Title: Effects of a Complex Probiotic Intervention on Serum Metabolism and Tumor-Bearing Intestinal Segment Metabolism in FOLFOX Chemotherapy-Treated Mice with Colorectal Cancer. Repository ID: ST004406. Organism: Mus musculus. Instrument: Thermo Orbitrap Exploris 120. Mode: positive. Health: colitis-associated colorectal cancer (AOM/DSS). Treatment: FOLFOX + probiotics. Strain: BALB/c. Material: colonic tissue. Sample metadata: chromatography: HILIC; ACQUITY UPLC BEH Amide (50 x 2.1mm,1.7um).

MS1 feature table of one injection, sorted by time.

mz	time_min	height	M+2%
318.227	2.30	1.2e6	-
126.066	2.30	1.0e6	-
251.106	2.30	6.7e5	-
449.207	2.30	4.1e5	-
328.223	2.30	4.0e5	-
170.129	2.30	3.8e5	-
118.122	2.30	1.9e5	-
260.053	2.31	1.6e6	7
204.087	2.31	1.3e6	-
70.065	2.31	9.3e5	-
398.192	2.31	7.3e5	-
112.087	2.31	6.8e5	-
222.097	2.31	6.2e5	-
99.055	2.31	5.5e5	-
420.188	2.31	5.3e5	-
336.203	2.31	3.0e5	-
246.124	2.31	2.5e5	-
139.098	2.32	4.9e5	-
339.373	2.32	3.8e5	-
574.314	2.32	3.6e5	-
280.103	2.32	3.6e5	-
302.085	2.32	2.4e5	-
318.059	2.32	2.2e5	-
89.071	2.32	2.1e5	-
332.243	2.34	1.2e6	-
570.283	2.34	1.2e6	-
176.082	2.34	1.1e6	-
334.179	2.34	9.1e5	-
176.029	2.34	4.0e5	-
211.039	2.34	3.1e5	-
187.047	2.34	2.8e5	-
304.087	2.34	2.3e5	-
320.065	2.34	1.9e5	-
229.155	2.35	1.9e6	-
233.150	2.35	1.8e6	-
546.283	2.35	1.3e6	-
159.055	2.35	1.1e6	-
253.118	2.35	8.2e5	-
399.260	2.35	4.1e5	-
373.281	2.35	2.0e5	-
217.166	2.36	2.0e6	-
524.298	2.36	1.2e6	-
203.085	2.36	1.2e6	-
268.152	2.36	6.0e5	-
364.129	2.36	5.8e5	-
284.126	2.36	2.4e5	-
400.269	2.36	2.2e5	-
303.138	2.36	2.0e5	-
216.077	2.36	2.0e5	-
238.093	2.37	2.7e6	-
638.330	2.37	2.0e6	-
621.304	2.37	2.0e6	-
326.146	2.37	1.6e6	-
260.075	2.37	1.2e6	-
361.274	2.37	1.2e6	-
643.286	2.37	1.1e6	-
276.049	2.37	1.0e6	-
603.293	2.37	7.4e5	-
659.259	2.37	6.2e5	-
308.197	2.37	4.1e5	-
204.123	2.37	3.8e5	-
227.070	2.37	3.3e5	-
263.175	2.37	3.2e5	-
401.287	2.37	2.9e5	-
85.028	2.37	2.9e5	-
206.102	2.37	2.8e5	-
184.073	2.37	2.4e5	-
248.103	2.37	2.4e5	-
364.186	2.37	2.1e5	-
85.030	2.37	2.1e5	-
277.064	2.37	2.0e5	-
318.228	2.38	1.5e6	-
224.113	2.38	9.5e5	-
522.283	2.38	6.9e5	-
295.075	2.38	5.3e5	-
187.096	2.38	4.0e5	-
306.243	2.38	2.7e5	-
262.119	2.38	2.5e5	-
98.071	2.38	2.2e5	-
178.071	2.38	2.2e5	-
103.061	2.38	1.9e5	-
267.095	2.38	1.9e5	-
83.060	2.39	2.2e6	-
128.082	2.39	1.5e6	-
161.071	2.39	1.4e6	-
175.086	2.39	1.3e6	-
192.113	2.39	1.0e6	-
130.123	2.39	8.0e5	-
151.087	2.39	5.8e5	-
495.297	2.39	5.6e5	-
161.103	2.39	4.6e5	-
107.967	2.39	4.6e5	-
160.097	2.39	4.1e5	-
351.185	2.39	3.8e5	-
261.144	2.39	3.7e5	-
155.060	2.39	3.0e5	-
158.154	2.39	2.6e5	-
225.207	2.39	2.4e5	-
139.915	2.39	2.4e5	-
156.068	2.39	2.3e5	-
172.063	2.40	8.6e5	-
191.095	2.40	7.4e5	-
97.076	2.40	6.3e5	-
123.941	2.40	3.1e5	-
666.435	2.40	2.4e5	-
174.068	2.40	2.0e5	-
130.097	2.41	2.2e6	-
88.087	2.41	2.0e6	-
548.296	2.41	1.6e6	-
564.270	2.41	9.5e5	-
100.076	2.41	7.7e5	-
586.252	2.41	3.2e5	-
170.129	2.41	2.9e5	-
126.102	2.41	2.5e5	-
256.140	2.43	1.9e6	-
274.165	2.43	9.9e5	-
223.094	2.43	7.2e5	-
302.218	2.43	5.1e5	-
347.150	2.43	4.4e5	-
129.139	2.43	3.7e5	-
520.244	2.43	2.2e5	-
224.089	2.43	2.0e5	-
168.025	2.44	4.7e5	-
104.992	2.44	3.7e5	-
180.978	2.44	2.2e5	-
561.308	2.44	2.1e5	-
118.086	2.45	1.6e6	-
300.181	2.45	6.2e5	-
118.123	2.45	4.4e5	-
113.107	2.45	3.8e5	-
116.107	2.45	2.2e5	-
601.335	2.46	2.2e6	-
219.134	2.46	1.9e6	-
623.317	2.46	1.4e6	-
170.081	2.46	1.4e6	-
90.091	2.46	1.2e6	-
639.290	2.46	7.4e5	-
160.042	2.46	7.0e5	-
359.265	2.46	6.5e5	-
227.086	2.46	5.4e5	-
498.283	2.46	5.3e5	-
110.071	2.46	5.2e5	-
243.060	2.46	3.2e5	-
241.062	2.46	2.9e5	-
425.276	2.46	2.8e5	-
493.281	2.46	2.6e5	-
341.305	2.46	2.0e5	-
766.414	2.47	1.8e6	-
256.097	2.47	5.4e5	-
111.016	2.47	5.0e5	-
232.108	2.47	4.9e5	-
270.059	2.47	4.0e5	-
175.002	2.47	3.7e5	-
399.260	2.47	3.1e5	-
256.129	2.47	2.4e5	-
159.113	2.47	2.3e5	-
244.154	2.48	2.5e6	-
369.112	2.48	2.0e6	-
103.054	2.48	2.0e6	-
518.214	2.48	1.6e6	-
149.060	2.48	1.5e6	-
210.050	2.48	1.3e6	-
248.077	2.48	1.1e6	-
131.049	2.48	7.8e5	-
226.024	2.48	7.4e5	-
245.059	2.48	7.2e5	-
264.054	2.48	7.1e5	-
167.084	2.48	6.9e5	-
814.687	2.48	6.7e5	-
371.124	2.48	6.5e5	-
394.161	2.48	5.8e5	-
150.006	2.48	5.3e5	-
190.086	2.48	5.2e5	-
283.129	2.48	5.2e5	-
391.093	2.48	5.1e5	-
282.027	2.48	5.0e5	-
413.156	2.48	4.8e5	-
289.103	2.48	4.6e5	-
359.229	2.48	4.4e5	-
410.410	2.48	4.4e5	-
540.196	2.48	4.1e5	-
159.088	2.48	3.3e5	-
286.036	2.48	3.3e5	-
353.135	2.48	3.3e5	-
118.065	2.48	3.2e5	-
103.123	2.48	2.9e5	-
332.182	2.48	2.5e5	-
375.117	2.48	2.2e5	-
407.068	2.48	1.9e5	-
784.583	2.48	1.9e5	-
205.061	2.49	1.8e6	-
72.081	2.49	1.2e6	-
410.190	2.49	9.8e5	-
191.081	2.49	7.9e5	-
134.032	2.49	5.6e5	-
167.083	2.49	5.2e5	-
116.070	2.49	4.2e5	-
420.090	2.49	2.7e5	-
204.159	2.49	2.7e5	-
159.028	2.49	1.9e5	-
